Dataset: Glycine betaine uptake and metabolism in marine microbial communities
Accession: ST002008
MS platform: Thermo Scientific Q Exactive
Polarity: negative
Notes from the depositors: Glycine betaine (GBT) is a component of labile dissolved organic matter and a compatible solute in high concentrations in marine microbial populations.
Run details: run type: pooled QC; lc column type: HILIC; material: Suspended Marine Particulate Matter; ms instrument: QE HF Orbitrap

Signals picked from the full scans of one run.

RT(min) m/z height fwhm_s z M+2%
20.75 216.0887 1.0e5 10 - -
20.76 60.9841 8.3e5 8 - -
20.76 165.0186 1.4e5 31 - -
20.78 139.0503 1.2e5 9 - -
20.81 227.8137 2.1e5 27 - -
20.81 256.9468 1.3e5 7 - -
20.83 112.9981 1.4e5 13 - -
20.83 141.0003 7.1e4 5 - -
20.84 60.9733 1.6e5 18 - -
20.84 61.0100 1.4e5 9 - -
20.84 129.0911 9.7e4 4 - -
20.86 114.9351 1.1e5 19 - -
20.87 123.9009 1.3e5 14 - -
20.87 72.9919 9.4e4 9 - -
20.89 132.9833 4.0e5 74 - -
20.89 156.9422 1.9e5 26 - -
20.90 127.0502 1.4e5 5 - -
20.92 65.9972 1.9e5 7 - -
20.92 101.0233 1.8e5 37 - -
20.92 256.9110 1.5e5 10 - -
20.94 171.0668 4.5e5 5 - -
20.94 190.0729 1.4e5 7 - -
20.94 249.4226 1.0e5 10 - -
20.95 94.0286 1.4e5 18 - -
20.97 61.0173 7.6e5 10 - -
20.97 61.0269 2.9e5 52 - -
20.97 205.1593 1.6e5 74 - -
20.97 117.0183 1.6e5 41 - -
20.97 206.9521 1.1e5 17 - -
20.98 190.9743 1.5e5 100 - -
20.98 222.9147 1.4e5 13 - -
21.00 227.8170 2.2e5 22 - -
21.02 133.0397 2.6e5 18 - -
21.03 60.8695 6.2e5 10 - -
21.03 89.0232 1.4e5 32 - -
21.05 280.9056 1.4e5 38 - -
21.06 66.0085 8.3e5 7 - -
21.06 163.0617 8.2e5 9 - -
21.06 108.0192 5.3e5 10 - -
21.06 175.0618 4.8e5 8 - -
